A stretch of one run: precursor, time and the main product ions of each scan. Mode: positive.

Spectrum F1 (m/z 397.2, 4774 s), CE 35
193.1, 5 | 264.8, 6 | 281.1, 5 | 309.1, 7 | 337.7, 5 | 339.2, 18 | 361.3, 6 | 369.3, 5 | 378.3, 8 | 379.2, 100

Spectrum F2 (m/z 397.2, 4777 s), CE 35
227.1, 5 | 271.1, 9 | 283.1, 5 | 303.2, 7 | 355.4, 5 | 361.6, 7 | 376.9, 6 | 378.4, 7 | 379.2, 100 | 380.2, 7

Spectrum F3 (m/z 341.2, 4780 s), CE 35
307.2, 4 | 324.3, 2 | 325.3, 100

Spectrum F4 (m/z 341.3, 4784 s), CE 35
307.3, 4 | 325.2, 100

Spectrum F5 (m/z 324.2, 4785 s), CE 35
212.0, 4 | 268.1, 100

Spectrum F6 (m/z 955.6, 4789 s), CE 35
403.5, 14 | 460.2, 5 | 478.3, 100 | 497.4, 11 | 575.0, 3 | 716.6, 9 | 749.7, 4 | 791.5, 6 | 936.7, 5 | 938.2, 6

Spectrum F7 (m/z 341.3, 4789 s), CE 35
307.3, 3 | 325.2, 100

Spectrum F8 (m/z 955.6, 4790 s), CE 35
338.6, 44 | 460.5, 31 | 478.3, 86 | 479.3, 100 | 742.2, 18 | 767.4, 21 | 859.5, 31 | 916.1, 20 | 920.0, 26 | 937.7, 33

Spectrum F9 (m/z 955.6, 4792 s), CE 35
337.2, 9 | 478.3, 100 | 681.4, 3 | 714.3, 3 | 793.6, 4 | 894.1, 4 | 909.0, 4 | 919.2, 7 | 937.2, 4 | 938.0, 2

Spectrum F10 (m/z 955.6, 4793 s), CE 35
337.3, 20 | 460.3, 6 | 461.4, 26 | 478.3, 100 | 479.2, 98 | 529.2, 6 | 762.4, 12 | 776.4, 8 | 848.9, 17 | 938.0, 25

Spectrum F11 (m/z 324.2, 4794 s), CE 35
212.0, 4 | 268.1, 100

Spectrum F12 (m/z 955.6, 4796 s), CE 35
337.3, 11 | 460.2, 10 | 478.2, 100 | 567.2, 3 | 618.9, 2 | 748.4, 2 | 781.7, 3 | 869.1, 3 | 894.0, 2 | 939.2, 2

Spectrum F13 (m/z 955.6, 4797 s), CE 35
306.4, 9 | 337.4, 14 | 459.9, 16 | 478.2, 100 | 479.3, 75 | 683.8, 4 | 730.1, 12 | 794.3, 9 | 937.8, 12 | 938.7, 4

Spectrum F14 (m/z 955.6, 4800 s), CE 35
337.3, 26 | 338.3, 7 | 417.5, 6 | 460.2, 17 | 461.0, 4 | 477.5, 8 | 478.3, 100 | 479.4, 39 | 872.5, 5 | 889.4, 4

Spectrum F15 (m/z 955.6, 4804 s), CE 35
337.3, 14 | 427.2, 7 | 460.1, 14 | 478.2, 79 | 479.3, 100 | 794.4, 18 | 877.1, 7 | 895.0, 8 | 924.6, 11 | 937.8, 16

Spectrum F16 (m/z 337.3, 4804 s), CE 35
106.9, 28 | 121.0, 39 | 133.0, 27 | 135.0, 37 | 161.1, 27 | 163.1, 33 | 177.0, 25 | 189.1, 25 | 263.3, 25 | 319.3, 100

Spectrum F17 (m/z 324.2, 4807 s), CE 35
212.1, 4 | 268.2, 100

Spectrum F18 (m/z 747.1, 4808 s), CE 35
277.3, 47 | 375.2, 24 | 458.3, 30 | 483.9, 33 | 644.8, 23 | 659.5, 41 | 684.9, 100 | 704.3, 24 | 729.4, 61 | 731.7, 40

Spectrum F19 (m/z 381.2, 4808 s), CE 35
171.0, 5 | 308.4, 8 | 321.2, 2 | 323.0, 3 | 363.3, 100 | 364.3, 3

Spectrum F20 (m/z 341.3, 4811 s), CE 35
307.2, 4 | 325.3, 100

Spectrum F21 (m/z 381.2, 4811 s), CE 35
171.0, 5 | 289.2, 3 | 308.4, 7 | 323.1, 3 | 335.1, 4 | 339.4, 2 | 363.2, 100 | 364.3, 3

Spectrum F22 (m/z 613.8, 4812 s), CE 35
310.1, 45 | 337.5, 33 | 361.1, 26 | 524.5, 27 | 529.3, 35 | 539.4, 26 | 551.6, 32 | 568.4, 27 | 595.5, 46 | 596.4, 100

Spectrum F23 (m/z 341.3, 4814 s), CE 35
139.9, 5 | 307.1, 5 | 325.2, 100

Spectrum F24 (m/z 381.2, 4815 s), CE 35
171.0, 3 | 236.8, 3 | 289.3, 3 | 308.4, 4 | 321.2, 3 | 335.3, 2 | 345.3, 3 | 363.2, 100 | 364.3, 6

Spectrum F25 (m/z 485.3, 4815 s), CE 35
165.3, 19 | 221.2, 19 | 223.1, 26 | 296.6, 22 | 337.4, 27 | 359.1, 23 | 395.0, 22 | 411.2, 17 | 449.4, 30 | 467.2, 100

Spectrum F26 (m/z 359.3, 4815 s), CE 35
251.3, 16 | 265.3, 8 | 271.1, 3 | 287.3, 2 | 296.5, 3 | 314.4, 3 | 323.4, 12 | 340.6, 51 | 341.3, 100 | 344.2, 6

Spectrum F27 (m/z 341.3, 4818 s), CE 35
139.9, 16 | 307.2, 9 | 325.2, 100

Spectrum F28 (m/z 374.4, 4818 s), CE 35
121.9, 6 | 312.4, 3 | 326.4, 100 | 338.4, 5 | 356.3, 43 | 358.2, 4

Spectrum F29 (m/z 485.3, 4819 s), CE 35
197.7, 22 | 233.2, 25 | 269.2, 34 | 369.2, 24 | 397.5, 30 | 409.3, 33 | 411.1, 48 | 427.2, 28 | 443.3, 42 | 467.3, 100

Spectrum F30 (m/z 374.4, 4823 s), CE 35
122.0, 5 | 294.5, 2 | 312.3, 4 | 326.3, 100 | 338.4, 7 | 356.4, 56

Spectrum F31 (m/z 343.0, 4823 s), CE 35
111.9, 4 | 139.9, 60 | 247.3, 2 | 307.1, 29 | 324.2, 35 | 325.2, 100

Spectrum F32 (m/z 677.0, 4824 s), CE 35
209.1, 22 | 244.6, 16 | 318.9, 18 | 372.9, 21 | 386.6, 17 | 501.3, 17 | 515.5, 22 | 535.3, 78 | 658.6, 47 | 659.3, 100

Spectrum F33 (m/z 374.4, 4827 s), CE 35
122.0, 6 | 294.4, 2 | 312.5, 2 | 326.3, 100 | 338.4, 7 | 356.4, 55 | 358.2, 2

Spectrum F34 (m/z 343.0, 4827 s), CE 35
111.8, 7 | 139.9, 97 | 307.0, 44 | 324.2, 32 | 325.2, 100

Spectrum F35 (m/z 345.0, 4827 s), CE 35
111.9, 8 | 139.8, 100 | 141.0, 10 | 141.9, 89 | 307.1, 34 | 308.1, 11 | 309.1, 47 | 326.2, 76 | 327.2, 25 | 330.1, 6

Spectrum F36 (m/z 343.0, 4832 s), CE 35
111.9, 7 | 139.8, 100 | 307.1, 44 | 324.3, 25 | 325.2, 52

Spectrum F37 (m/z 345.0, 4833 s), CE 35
111.9, 7 | 113.9, 5 | 139.9, 100 | 141.0, 12 | 141.9, 81 | 307.1, 37 | 308.1, 14 | 309.1, 39 | 326.2, 44 | 327.2, 16

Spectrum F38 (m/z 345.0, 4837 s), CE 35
111.8, 6 | 113.9, 5 | 139.9, 100 | 141.0, 12 | 141.8, 86 | 307.1, 34 | 308.1, 13 | 309.1, 36 | 326.2, 40 | 327.2, 13

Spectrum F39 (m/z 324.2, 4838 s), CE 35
212.0, 4 | 268.1, 100

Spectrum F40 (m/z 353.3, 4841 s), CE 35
147.1, 4 | 163.1, 5 | 173.1, 4 | 187.1, 4 | 243.3, 31 | 261.1, 100 | 263.2, 5 | 279.3, 9 | 317.3, 5 | 335.3, 44

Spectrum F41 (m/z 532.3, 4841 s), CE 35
180.0, 19 | 282.3, 37 | 353.2, 97 | 444.4, 29 | 471.3, 41 | 494.0, 19 | 496.6, 26 | 497.4, 100 | 514.3, 82 | 515.2, 24

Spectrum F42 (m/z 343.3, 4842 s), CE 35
111.8, 6 | 139.9, 100 | 140.9, 3 | 307.1, 43 | 308.2, 4 | 324.6, 7 | 325.2, 67

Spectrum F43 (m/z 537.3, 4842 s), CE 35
185.0, 42 | 203.0, 100 | 259.1, 65 | 265.2, 9 | 375.3, 100 | 376.5, 23 | 481.3, 11 | 507.0, 10 | 519.2, 53 | 527.8, 17

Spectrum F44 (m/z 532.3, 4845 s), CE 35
282.1, 42 | 353.3, 56 | 411.6, 15 | 426.6, 12 | 452.4, 14 | 457.6, 15 | 487.1, 16 | 488.2, 18 | 497.3, 91 | 514.4, 100

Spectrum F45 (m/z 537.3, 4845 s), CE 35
185.0, 24 | 203.0, 100 | 204.0, 9 | 259.1, 83 | 357.3, 16 | 375.3, 75 | 376.4, 17 | 481.4, 9 | 482.2, 7 | 519.5, 27

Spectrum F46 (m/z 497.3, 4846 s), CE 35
243.1, 11 | 261.2, 24 | 317.2, 11 | 335.3, 100 | 351.3, 17 | 369.3, 14 | 387.4, 11 | 443.3, 28 | 461.3, 28 | 479.2, 49

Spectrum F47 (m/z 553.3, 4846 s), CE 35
221.1, 15 | 365.4, 15 | 411.2, 18 | 452.1, 32 | 489.4, 31 | 495.2, 17 | 508.4, 17 | 520.4, 17 | 534.9, 100 | 536.2, 33

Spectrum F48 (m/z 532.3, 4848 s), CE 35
185.2, 17 | 279.1, 12 | 282.4, 24 | 353.2, 92 | 429.6, 13 | 497.3, 100 | 500.4, 16 | 514.5, 79 | 515.4, 33 | 523.9, 14

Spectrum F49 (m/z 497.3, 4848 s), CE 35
243.3, 11 | 261.2, 22 | 335.3, 100 | 351.1, 14 | 369.3, 20 | 387.4, 14 | 405.3, 12 | 443.4, 36 | 461.3, 33 | 479.2, 47

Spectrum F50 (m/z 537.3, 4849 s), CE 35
184.9, 20 | 203.1, 100 | 259.1, 100 | 375.3, 66 | 376.1, 10 | 481.2, 19 | 493.7, 12 | 506.3, 10 | 518.2, 10 | 519.4, 33

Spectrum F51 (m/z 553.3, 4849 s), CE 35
413.2, 16 | 446.4, 18 | 479.3, 15 | 506.5, 17 | 508.6, 20 | 517.1, 20 | 520.2, 15 | 523.9, 16 | 534.4, 24 | 535.2, 100

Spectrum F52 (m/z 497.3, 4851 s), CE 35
261.3, 20 | 315.3, 10 | 317.3, 10 | 335.3, 100 | 351.3, 13 | 369.3, 16 | 405.3, 10 | 443.4, 35 | 461.3, 22 | 479.4, 34

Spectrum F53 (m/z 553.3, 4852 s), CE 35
251.2, 15 | 265.2, 17 | 317.1, 19 | 364.5, 13 | 376.4, 13 | 409.2, 19 | 493.5, 30 | 507.4, 17 | 520.6, 29 | 535.2, 100

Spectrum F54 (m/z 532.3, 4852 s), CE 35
277.3, 69 | 282.4, 56 | 336.4, 31 | 353.4, 25 | 354.3, 100 | 421.5, 35 | 453.3, 28 | 498.2, 99 | 515.5, 91 | 516.2, 41

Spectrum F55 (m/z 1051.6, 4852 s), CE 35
523.2, 20 | 536.4, 21 | 567.2, 22 | 645.4, 24 | 743.5, 100 | 883.4, 30 | 989.4, 48

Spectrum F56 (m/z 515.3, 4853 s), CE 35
311.4, 13 | 343.4, 14 | 353.2, 29 | 395.2, 18 | 405.4, 13 | 443.3, 25 | 461.5, 13 | 474.0, 18 | 496.7, 30 | 497.4, 100

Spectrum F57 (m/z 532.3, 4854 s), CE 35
270.9, 18 | 277.2, 49 | 282.5, 34 | 354.1, 57 | 417.2, 13 | 435.9, 12 | 498.3, 100 | 515.3, 63 | 516.0, 17 | 532.4, 13

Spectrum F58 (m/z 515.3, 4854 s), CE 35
309.0, 28 | 353.2, 22 | 387.2, 31 | 418.7, 22 | 419.5, 31 | 461.3, 28 | 485.3, 17 | 496.8, 39 | 497.4, 100 | 500.7, 21

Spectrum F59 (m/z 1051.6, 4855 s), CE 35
455.2, 44 | 805.2, 24 | 863.4, 57 | 871.7, 86 | 888.9, 62 | 941.3, 62 | 991.7, 77 | 1019.4, 100 | 1033.2, 100

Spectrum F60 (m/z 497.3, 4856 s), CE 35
262.2, 15 | 316.3, 14 | 335.3, 53 | 336.3, 100 | 352.3, 29 | 370.4, 28 | 444.4, 53 | 462.3, 48 | 479.2, 13 | 480.3, 64

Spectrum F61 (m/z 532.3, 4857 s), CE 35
277.2, 74 | 282.4, 54 | 354.2, 61 | 403.0, 24 | 453.7, 25 | 497.5, 23 | 498.3, 93 | 514.7, 28 | 515.5, 100 | 516.6, 23

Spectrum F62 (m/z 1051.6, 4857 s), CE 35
373.1, 20 | 401.1, 95 | 447.2, 18 | 466.9, 51 | 661.4, 25 | 863.4, 19 | 917.7, 22 | 988.3, 100 | 1033.0, 31 | 1033.7, 40

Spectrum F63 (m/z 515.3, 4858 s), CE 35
322.9, 17 | 350.4, 19 | 353.3, 28 | 367.5, 18 | 405.1, 28 | 427.2, 18 | 443.2, 27 | 461.3, 45 | 487.3, 33 | 497.4, 100

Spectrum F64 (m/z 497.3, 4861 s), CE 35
262.2, 15 | 335.3, 28 | 336.3, 100 | 346.2, 14 | 352.4, 14 | 370.3, 20 | 378.3, 13 | 444.4, 29 | 462.3, 35 | 480.3, 55

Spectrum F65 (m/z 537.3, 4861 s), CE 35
185.0, 26 | 203.1, 92 | 204.1, 38 | 259.1, 75 | 358.4, 12 | 375.4, 25 | 376.4, 52 | 482.2, 15 | 489.1, 11 | 520.4, 100

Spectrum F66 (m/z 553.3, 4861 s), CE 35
261.1, 23 | 275.0, 36 | 297.0, 21 | 301.0, 22 | 423.0, 28 | 461.3, 66 | 508.5, 39 | 535.3, 72 | 536.2, 100 | 536.9, 74

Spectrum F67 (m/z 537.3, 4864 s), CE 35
184.4, 15 | 185.1, 13 | 203.0, 75 | 203.9, 14 | 375.4, 18 | 376.3, 46 | 506.4, 19 | 511.7, 14 | 520.3, 100 | 521.2, 14

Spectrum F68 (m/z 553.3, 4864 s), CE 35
275.0, 39 | 326.3, 41 | 391.3, 50 | 435.1, 39 | 438.2, 59 | 452.5, 59 | 453.3, 35 | 507.1, 41 | 535.4, 100 | 536.3, 76

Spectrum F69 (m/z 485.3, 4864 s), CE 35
222.9, 46 | 337.1, 74 | 339.3, 42 | 353.5, 69 | 356.4, 56 | 383.2, 61 | 397.2, 49 | 444.1, 49 | 449.5, 74 | 467.6, 100

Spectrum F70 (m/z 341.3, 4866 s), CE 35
139.9, 8 | 307.3, 7 | 325.2, 100

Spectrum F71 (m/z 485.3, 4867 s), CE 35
255.3, 65 | 310.5, 45 | 313.3, 48 | 325.1, 41 | 329.4, 33 | 352.7, 100 | 371.2, 84 | 385.1, 41 | 439.1, 61 | 467.4, 76

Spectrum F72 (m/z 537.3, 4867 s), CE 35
192.7, 28 | 203.1, 72 | 259.2, 55 | 260.2, 58 | 281.4, 33 | 375.5, 37 | 376.4, 93 | 449.2, 53 | 519.7, 40 | 520.6, 100

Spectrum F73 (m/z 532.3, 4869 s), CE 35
161.0, 24 | 279.1, 31 | 282.2, 34 | 353.2, 97 | 445.3, 36 | 496.9, 91 | 497.6, 60 | 500.7, 32 | 514.0, 43 | 514.9, 100

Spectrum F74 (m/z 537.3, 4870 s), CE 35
185.0, 21 | 203.0, 92 | 259.1, 100 | 281.8, 18 | 329.3, 15 | 375.3, 63 | 429.4, 25 | 477.4, 20 | 479.2, 23 | 519.2, 49

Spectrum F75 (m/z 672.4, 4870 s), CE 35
266.2, 29 | 313.3, 100 | 331.1, 97 | 492.9, 81 | 505.5, 34 | 612.0, 62 | 646.3, 33 | 653.7, 79 | 654.6, 59 | 655.8, 44

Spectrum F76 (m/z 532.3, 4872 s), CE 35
282.6, 29 | 286.9, 20 | 353.2, 39 | 387.7, 21 | 400.0, 24 | 447.1, 22 | 475.4, 20 | 497.4, 49 | 514.4, 100 | 515.3, 26

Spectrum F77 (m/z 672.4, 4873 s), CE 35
277.0, 37 | 313.1, 80 | 330.6, 34 | 331.3, 73 | 341.3, 39 | 591.3, 34 | 612.2, 40 | 626.7, 57 | 653.6, 100 | 654.5, 91

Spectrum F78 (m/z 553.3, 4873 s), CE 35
397.1, 17 | 439.5, 18 | 452.3, 89 | 507.1, 29 | 516.8, 19 | 521.7, 18 | 532.6, 29 | 534.5, 20 | 535.3, 100 | 536.3, 19

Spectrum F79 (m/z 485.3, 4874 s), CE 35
267.0, 40 | 271.1, 42 | 327.4, 48 | 335.2, 41 | 349.5, 41 | 396.8, 76 | 443.9, 47 | 449.4, 48 | 467.3, 100 | 468.4, 44

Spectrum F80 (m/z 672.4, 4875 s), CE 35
313.3, 81 | 331.0, 68 | 492.8, 48 | 541.7, 28 | 551.2, 45 | 624.1, 41 | 637.4, 27 | 642.2, 33 | 654.1, 100 | 654.7, 53

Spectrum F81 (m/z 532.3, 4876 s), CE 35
220.8, 17 | 255.9, 17 | 282.3, 31 | 283.3, 16 | 328.4, 19 | 353.2, 40 | 453.4, 22 | 497.3, 50 | 514.3, 100 | 515.1, 16

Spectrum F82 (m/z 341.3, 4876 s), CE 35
139.8, 4 | 247.2, 3 | 307.2, 8 | 325.2, 100

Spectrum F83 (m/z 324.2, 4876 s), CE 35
212.0, 3 | 268.1, 100

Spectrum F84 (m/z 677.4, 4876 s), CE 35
347.2, 3 | 515.4, 100 | 516.5, 21

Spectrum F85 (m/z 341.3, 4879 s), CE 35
139.8, 4 | 247.1, 3 | 307.2, 7 | 325.2, 100

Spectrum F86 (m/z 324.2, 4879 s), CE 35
212.0, 3 | 268.1, 100

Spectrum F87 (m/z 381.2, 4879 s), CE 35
308.3, 6 | 353.3, 2 | 363.2, 100 | 364.2, 2 | 372.0, 2

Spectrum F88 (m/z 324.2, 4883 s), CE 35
212.1, 3 | 268.1, 100

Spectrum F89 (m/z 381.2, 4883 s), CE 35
308.3, 7 | 321.1, 3 | 323.1, 3 | 345.2, 2 | 363.2, 100 | 364.2, 2

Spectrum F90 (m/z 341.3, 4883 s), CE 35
139.9, 4 | 307.3, 6 | 325.2, 100

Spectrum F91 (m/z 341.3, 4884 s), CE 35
109.0, 3 | 121.0, 3 | 122.0, 3 | 136.1, 2 | 248.3, 5 | 306.2, 4 | 323.3, 8 | 324.3, 100

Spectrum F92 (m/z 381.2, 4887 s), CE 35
308.3, 2 | 321.3, 4 | 323.0, 3 | 345.2, 3 | 363.2, 100 | 364.1, 4

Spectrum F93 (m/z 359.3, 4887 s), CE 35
135.0, 3 | 150.9, 4 | 247.0, 6 | 251.2, 22 | 265.3, 12 | 314.9, 2 | 323.3, 5 | 327.6, 3 | 340.5, 10 | 341.3, 100

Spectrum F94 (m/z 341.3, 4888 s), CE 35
120.9, 2 | 135.1, 2 | 247.2, 2 | 248.3, 3 | 306.2, 2 | 324.3, 100

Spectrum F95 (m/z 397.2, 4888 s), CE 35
149.1, 10 | 195.0, 10 | 303.3, 11 | 337.0, 25 | 351.2, 15 | 361.3, 16 | 378.7, 49 | 379.3, 100 | 380.3, 13 | 387.0, 13

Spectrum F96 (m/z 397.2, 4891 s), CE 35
253.3, 5 | 283.2, 5 | 299.2, 4 | 307.2, 4 | 337.3, 5 | 353.2, 5 | 356.1, 5 | 361.0, 8 | 377.7, 4 | 379.3, 100

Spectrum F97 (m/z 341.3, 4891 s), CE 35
109.0, 2 | 121.0, 3 | 136.1, 2 | 248.2, 3 | 296.1, 2 | 306.3, 3 | 324.2, 100

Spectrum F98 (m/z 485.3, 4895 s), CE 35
291.5, 13 | 295.3, 17 | 300.1, 17 | 313.4, 13 | 328.2, 22 | 367.2, 20 | 444.0, 15 | 466.2, 18 | 467.3, 100 | 481.5, 13

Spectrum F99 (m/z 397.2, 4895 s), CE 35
163.2, 7 | 215.2, 5 | 243.1, 12 | 297.2, 7 | 303.0, 8 | 337.2, 6 | 339.2, 6 | 351.3, 10 | 361.4, 7 | 379.3, 100

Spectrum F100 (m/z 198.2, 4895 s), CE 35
68.9, 44 | 80.8, 48 | 82.9, 100 | 92.9, 41 | 94.9, 39 | 97.0, 91 | 100.0, 33 | 107.0, 55 | 121.0, 59 | 170.0, 38

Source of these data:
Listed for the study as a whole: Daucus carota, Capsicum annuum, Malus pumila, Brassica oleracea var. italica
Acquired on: LTQ-FT (Thermo Fisher Scientific)
Sample: isolate: KDRI2022_SE62_KP008; tissue: fruit; organism: Capsicum annuum
Dataset: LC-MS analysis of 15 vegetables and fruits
